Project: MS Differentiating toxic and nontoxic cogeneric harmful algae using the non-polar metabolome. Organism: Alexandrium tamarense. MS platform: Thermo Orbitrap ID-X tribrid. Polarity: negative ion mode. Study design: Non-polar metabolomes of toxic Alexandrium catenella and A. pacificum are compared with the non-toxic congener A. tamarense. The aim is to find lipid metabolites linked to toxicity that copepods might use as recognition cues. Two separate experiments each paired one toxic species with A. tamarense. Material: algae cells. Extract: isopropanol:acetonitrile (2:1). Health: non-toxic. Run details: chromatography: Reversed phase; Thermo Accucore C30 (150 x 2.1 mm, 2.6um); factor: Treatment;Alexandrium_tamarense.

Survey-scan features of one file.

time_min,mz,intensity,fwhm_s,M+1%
0.68,197.808,2.2e7,2,-
0.68,195.811,1.8e7,2,-
0.68,199.805,9.8e6,2,-
0.68,205.840,1.2e6,2,-
0.68,207.837,1.2e6,2,-
0.68,257.820,6.3e5,2,-
0.68,255.823,5.8e5,2,-
0.69,160.842,6.5e6,3,2
0.69,153.869,2.3e6,2,-
0.69,164.836,2.2e6,3,-
0.69,155.866,1.8e6,2,-
0.70,158.978,4.3e6,3,3
0.70,345.130,6.1e5,3,16
0.70,159.979,5.5e5,3,14
0.71,216.937,9.5e5,2,16
0.71,155.911,6.4e5,3,-
0.71,226.966,5.3e5,3,12
0.72,262.931,5.8e6,9,4
0.72,265.929,7.0e5,8,-
0.73,376.910,1.8e6,8,34
0.73,263.931,1.5e6,9,-
0.73,366.881,1.4e6,7,36
0.73,482.860,7.2e5,7,-
0.73,266.925,7.1e5,9,11
0.73,480.863,6.1e5,7,50
0.73,370.876,5.4e5,7,35
0.74,252.902,1.1e7,7,3
0.74,256.896,3.5e6,7,3
0.74,253.903,3.2e6,7,8
0.74,472.831,6.6e5,6,38
0.74,257.897,6.6e5,6,-
0.75,242.873,7.6e6,6,28
0.75,248.864,9.6e5,6,15
0.75,155.911,8.7e5,2,18
0.76,244.870,1.0e7,6,23
0.76,247.868,8.7e5,6,8
0.77,234.841,2.8e6,5,21
0.77,238.836,5.3e5,5,19
0.78,232.844,1.8e6,5,27
0.78,155.911,1.0e6,3,-
0.78,279.921,9.9e5,6,28
0.78,157.908,6.8e5,7,-
0.78,269.892,5.7e5,5,24
0.80,490.892,6.6e5,8,47
0.81,272.960,5.1e6,6,4
0.81,386.939,1.8e6,5,35
0.81,500.921,6.0e5,4,49
0.82,160.842,3.9e6,6,-
0.82,162.839,3.8e6,7,12
0.82,296.078,2.4e6,5,13
0.82,273.960,1.3e6,6,16
0.82,264.052,1.2e6,4,11
0.83,297.134,6.3e5,7,26
0.83,159.979,6.0e5,8,-
0.84,370.151,7.6e5,5,16
0.84,713.474,6.9e5,6,37
0.85,405.132,8.0e5,6,18
0.87,158.978,4.7e6,9,3
0.87,389.137,1.0e6,6,23
0.87,153.868,9.7e5,6,-
0.87,487.306,8.8e5,6,-
0.87,207.837,6.4e5,6,-
0.88,197.808,1.1e7,5,3
0.88,195.811,8.3e6,4,3
0.88,201.802,1.3e6,4,-
0.88,431.148,7.7e5,5,22
0.88,288.937,7.4e5,9,-
0.88,205.840,6.1e5,6,-
0.88,193.816,5.3e5,5,-
0.89,155.865,7.2e5,6,-
0.90,325.129,1.1e6,6,16
0.90,165.837,7.7e5,8,-
0.90,423.179,7.0e5,9,22
0.90,174.956,1.2e6,19,-
0.90,350.126,1.1e6,8,21
0.90,163.840,7.5e5,4,-
0.90,385.166,6.6e5,7,25
0.90,725.354,5.3e5,13,45
0.90,242.177,5.2e5,5,12
0.91,661.338,6.2e5,6,35
0.94,158.975,2.2e6,38,-
0.95,709.359,6.1e5,16,50
0.98,562.315,6.2e5,8,36
0.98,686.321,6.1e5,5,36
1.00,693.458,8.7e5,11,46
1.00,683.429,6.3e5,12,-
1.01,657.148,5.2e5,10,40
1.02,197.808,3.6e6,2,-
1.02,195.811,2.7e6,2,-
1.02,199.805,1.8e6,2,-
1.02,162.839,6.5e5,2,-
1.02,160.842,6.2e5,2,-
1.10,1113.708,1.1e6,9,58
1.11,293.176,1.1e6,7,17
1.12,985.517,2.2e6,19,-
1.14,195.811,1.4e6,3,-
1.16,269.130,7.5e5,6,20
1.23,717.334,6.4e6,8,41
1.27,709.321,1.1e6,8,-
1.29,265.148,2.4e6,9,14
1.30,562.956,8.4e5,8,13
1.30,208.098,7.9e5,7,13
1.32,719.349,2.5e7,8,38
1.32,297.153,4.4e6,9,17
1.33,787.337,5.4e5,8,33
1.36,986.520,1.3e6,20,35
1.38,545.254,2.5e6,8,28
1.38,669.258,2.2e6,8,-
1.39,197.808,1.4e6,2,-
1.39,195.811,1.1e6,2,-
1.39,199.805,6.7e5,2,-
1.40,527.254,1.0e6,9,22
1.40,536.345,6.4e5,8,32
1.43,555.280,3.3e7,8,31
1.43,623.268,2.1e6,8,28
1.43,293.213,1.2e6,8,21
1.43,670.261,6.5e5,8,-
1.43,509.277,6.1e5,8,40
1.44,479.266,8.7e5,13,33
1.44,463.271,6.5e5,12,24
1.45,821.452,7.6e5,5,51
1.48,612.953,6.8e5,12,14
1.49,309.174,6.6e5,5,18
1.50,547.269,1.3e6,7,30
1.50,671.274,1.2e6,6,29
1.50,745.365,1.2e6,8,40
1.50,478.272,1.2e6,9,30
1.51,580.349,8.8e5,8,39
1.51,309.174,7.0e5,3,16
1.52,311.169,1.1e7,9,17
1.52,823.467,6.3e5,7,64
1.54,557.296,2.1e7,7,32
1.54,289.181,7.5e5,7,20
1.54,556.349,6.5e5,8,33
1.55,625.284,2.5e6,6,31
1.57,506.334,1.9e7,7,26
1.57,421.227,6.0e5,10,-
1.58,446.313,6.1e5,7,22
1.61,343.227,7.3e5,9,23
1.68,662.950,1.8e6,9,14
1.72,606.364,1.3e8,8,37
1.72,1167.732,8.7e6,6,71
1.72,546.345,1.5e6,8,40
1.72,596.336,1.4e6,8,44
1.72,1729.099,8.3e5,4,91
1.72,674.352,7.2e5,10,-
1.72,365.248,5.6e5,7,41
1.73,448.261,4.5e6,6,25
1.73,583.312,2.7e6,7,32
1.73,886.551,9.9e5,6,59
1.75,703.438,6.3e5,4,49
1.75,325.184,9.0e6,7,20
1.76,666.386,2.7e6,4,38
1.76,577.301,1.3e6,4,33
1.80,509.298,2.0e6,6,27
1.81,691.349,6.0e5,8,39
1.83,383.259,5.4e5,7,25
1.84,608.380,1.1e6,6,37
1.85,685.179,2.9e6,7,41
1.85,564.375,1.3e6,5,31
1.85,507.274,9.3e5,6,22
1.86,712.947,1.1e6,9,16
1.86,555.284,1.1e6,6,29
1.86,340.203,8.6e5,3,19
1.87,707.470,5.7e5,4,50
1.89,158.975,1.9e6,12,-
1.91,609.328,7.7e5,6,42
1.92,427.286,9.2e6,4,29
1.92,337.205,1.3e6,4,19
1.92,767.493,8.0e5,3,46
1.92,307.195,7.1e5,5,16
1.92,455.244,6.5e5,5,31
1.92,863.426,6.3e5,4,59
1.93,711.399,6.2e6,5,39
1.93,963.386,5.8e5,3,60
1.94,339.199,1.9e7,5,21
1.95,669.184,9.4e6,7,45
1.95,821.436,4.3e6,7,40
1.95,341.212,2.0e6,4,22
1.95,373.111,1.0e6,2,17
1.95,897.372,8.3e5,3,72
1.96,273.187,1.3e6,6,-
1.98,367.228,1.6e6,4,24
1.98,381.243,1.0e6,5,31
1.99,509.290,1.5e6,5,24
2.00,1023.732,3.6e6,4,60
2.00,474.344,1.8e6,5,25
2.00,602.352,5.8e5,6,32
2.01,534.366,8.0e7,5,30
2.01,762.944,1.7e6,6,15
2.01,1164.722,1.4e6,4,71
2.01,524.337,8.0e5,5,26
2.03,709.384,1.9e6,7,37
2.03,720.400,8.9e5,4,37
2.04,594.385,1.2e6,4,34
2.05,505.303,1.3e6,4,26
2.06,863.483,9.4e5,6,41
2.07,789.331,8.6e5,4,53
2.08,675.354,1.0e7,6,45
2.08,683.199,1.2e6,4,44
2.09,473.283,5.1e6,5,29
2.10,655.205,2.1e6,5,44
2.11,639.173,8.4e6,4,44
2.11,685.179,3.7e6,4,42
2.11,699.195,1.3e6,7,47
2.11,611.470,9.5e5,3,35
2.11,790.511,7.1e5,4,52
2.11,401.164,6.4e5,3,20
2.11,497.328,5.2e5,4,46
2.11,158.975,4.1e6,5,4
2.11,321.210,1.2e6,4,18
2.11,351.221,9.5e5,4,20
2.12,685.215,2.1e6,3,39
2.12,489.278,8.0e5,4,-
2.13,847.488,1.3e7,4,46
2.13,437.247,5.2e6,4,29
2.13,879.478,1.9e6,5,46
2.13,812.941,1.4e6,6,17
2.13,711.501,1.4e6,3,50
2.13,739.431,1.0e6,3,46
2.13,859.451,9.3e5,5,43
2.13,662.346,9.2e5,4,44
2.13,846.475,8.9e5,8,-
2.13,684.433,7.4e5,4,45
2.13,854.542,5.6e5,4,64
2.14,397.275,1.5e7,4,30
2.14,833.437,2.2e6,3,48
2.14,501.196,1.5e6,3,22
2.14,810.537,6.3e5,3,-
2.14,719.257,6.3e5,4,52
2.14,1005.507,5.6e5,7,66
2.15,811.533,2.4e6,3,50
2.15,447.276,1.2e6,6,28
2.15,1305.711,5.3e5,3,81
2.16,835.452,6.4e7,4,46
2.16,861.467,2.6e6,4,47
2.16,849.467,1.0e6,6,47
2.16,838.451,1.0e6,4,19
2.16,395.247,8.2e5,3,21
2.16,170.833,5.6e5,4,-
2.17,747.367,1.5e6,5,91
2.17,197.808,1.1e6,3,-
2.17,562.111,8.7e5,3,30
2.17,195.811,8.5e5,3,-
2.17,681.296,6.5e5,4,35
2.17,199.805,5.3e5,3,-
2.19,1007.522,5.4e6,7,58
2.19,989.512,2.1e6,4,55
2.19,537.329,1.5e6,4,32
2.20,653.189,6.0e6,4,42
2.20,991.528,3.7e6,8,60
2.20,961.517,6.1e5,5,56
2.21,560.380,9.4e5,3,24
2.22,686.427,1.1e7,3,42
2.23,489.278,1.7e6,4,28
2.23,803.426,7.9e5,4,45
2.23,881.449,6.8e5,4,49
2.23,862.938,3.4e6,3,18
2.23,493.358,5.8e5,3,-
2.23,707.388,5.7e5,4,78
2.24,816.512,1.4e6,3,45
2.24,818.543,1.3e6,3,54
2.24,377.142,1.0e6,3,18
2.24,699.195,6.6e5,3,49
2.25,843.454,5.3e6,6,45
2.25,825.444,1.4e6,4,56
2.26,882.574,1.2e6,3,51
2.27,914.564,4.7e6,3,55
2.27,720.490,7.2e5,4,37
2.27,865.499,6.3e5,5,39
2.27,478.391,5.8e5,3,25
2.29,784.522,7.0e5,4,58
2.30,845.470,6.5e6,6,50
2.30,827.459,4.6e6,7,50
2.30,1017.543,5.8e5,4,51
2.30,816.527,5.6e5,4,58
2.31,829.475,4.3e6,4,53
2.31,1035.554,1.8e6,5,56
2.31,1019.559,1.3e6,6,57
2.31,875.520,7.3e5,7,55
2.31,447.297,7.2e5,3,28
2.32,562.395,8.1e6,3,29
2.32,863.483,7.4e6,5,49
2.32,327.233,5.5e6,4,23
2.32,427.158,2.7e6,4,25
2.32,912.935,1.6e6,8,19
2.32,327.127,8.7e5,3,15
2.32,655.473,7.4e5,2,44
2.32,425.306,7.2e5,3,30
2.33,962.932,1.3e6,5,20
2.33,352.285,8.4e5,3,25
2.35,954.632,8.5e5,4,69
2.36,1037.567,1.5e6,3,66
2.36,1002.616,8.4e5,4,62
2.37,923.589,6.2e6,3,55
2.37,913.561,1.8e6,3,-
2.37,871.485,1.1e6,7,49
2.38,367.264,6.5e6,3,28
2.39,729.365,2.9e7,3,38
2.39,829.475,2.4e6,4,-
2.39,853.477,8.4e5,6,64
2.39,826.446,5.8e5,3,-
2.40,667.533,8.5e7,3,39
2.40,693.389,2.3e7,3,36
2.40,666.536,2.0e7,3,-
2.40,942.595,8.2e6,3,62
2.40,158.975,6.0e6,10,-
2.40,429.195,5.1e6,4,19
2.40,847.488,4.3e6,3,51
2.40,842.491,3.0e6,3,37
2.40,953.509,2.7e6,4,56
2.40,365.246,1.7e6,4,24
2.40,375.275,1.7e6,4,23
2.40,313.239,1.5e6,3,17
2.40,724.459,1.3e6,4,38
2.40,891.515,1.2e6,5,44
2.40,757.420,9.8e5,3,47
2.40,457.318,9.5e5,3,21
2.40,807.451,8.7e5,4,55
2.40,894.541,7.9e5,12,50
2.40,969.504,6.5e5,5,63
2.40,159.975,6.3e5,9,13
2.40,313.275,5.3e5,3,-
2.40,881.450,5.3e5,3,39
2.42,855.490,1.0e6,6,55
2.43,844.543,4.6e6,3,48
2.43,379.158,1.8e6,3,16
2.43,873.501,1.4e6,5,59
2.43,1012.929,1.3e6,5,30
2.43,857.506,1.1e6,5,53
2.44,693.548,1.3e6,3,49
2.44,681.401,6.8e5,5,51
2.44,959.566,5.9e5,3,60
2.45,810.501,1.3e6,3,48
2.45,962.932,1.2e6,7,23
2.45,746.470,1.1e6,3,35
2.45,949.537,8.3e5,3,61
2.46,825.443,7.7e5,4,-
2.46,877.499,5.8e5,8,48
2.46,970.627,5.4e5,4,54
2.48,948.585,1.0e6,7,59
2.49,932.590,9.5e5,6,66
2.49,701.402,8.4e5,4,38
2.50,808.478,8.4e5,3,45
2.50,832.558,8.1e5,6,46
2.50,848.553,7.7e5,6,48
2.50,845.472,5.8e5,4,-
2.52,765.435,3.4e6,3,48
2.52,1062.926,7.5e5,6,26
2.53,517.310,6.7e5,3,32
2.53,527.339,6.1e5,4,37
2.54,808.501,1.4e6,3,48
2.55,915.576,1.2e6,4,58
2.55,839.564,6.8e5,4,55
2.55,855.595,5.9e5,4,52
2.57,695.404,6.5e6,4,39
2.58,783.436,4.2e6,3,41
2.58,949.517,6.0e5,4,53
2.58,1041.505,1.8e6,4,56
2.58,1902.036,1.1e6,3,96
2.58,963.489,1.1e6,4,57
2.58,1087.495,6.9e5,3,69
2.59,973.516,8.2e7,4,55
2.59,757.420,9.8e6,3,41
2.62,870.523,3.7e6,3,46
2.62,385.343,1.3e6,3,24
2.62,459.363,6.2e5,4,28
2.62,1112.923,5.5e5,4,19
2.63,698.467,1.9e6,3,43
2.63,963.534,1.8e6,3,65
2.63,355.158,7.1e5,3,-
2.64,1014.535,9.7e5,2,39
2.65,1043.520,1.7e6,7,77
2.65,1089.510,1.3e6,6,61
2.66,965.505,2.3e6,5,-
2.67,975.531,2.5e8,5,56
2.67,1906.068,5.2e6,4,118
2.67,1860.061,1.8e6,4,103
2.68,759.436,3.6e7,4,44
2.68,929.528,9.8e5,5,58
2.68,1689.971,9.2e5,4,101
2.69,966.509,1.4e6,6,14
2.69,883.468,7.8e5,3,59
2.69,967.502,6.5e5,5,-
2.72,1022.658,1.1e6,3,58
2.72,836.532,8.9e5,3,48
2.72,481.354,6.9e5,3,41
2.72,381.174,5.6e5,3,-
2.72,670.472,5.4e5,3,25
2.72,1303.670,5.3e5,3,70
2.73,723.595,1.2e7,2,48
2.73,158.975,3.1e6,3,3
2.73,722.599,2.9e6,2,-
2.73,457.227,1.3e6,2,-
2.73,861.504,1.1e6,3,57
2.73,393.278,9.7e5,2,28
2.73,729.433,7.9e5,3,42
2.73,836.509,7.2e5,3,52
2.73,433.333,5.3e5,2,-
2.74,799.465,3.6e6,3,52
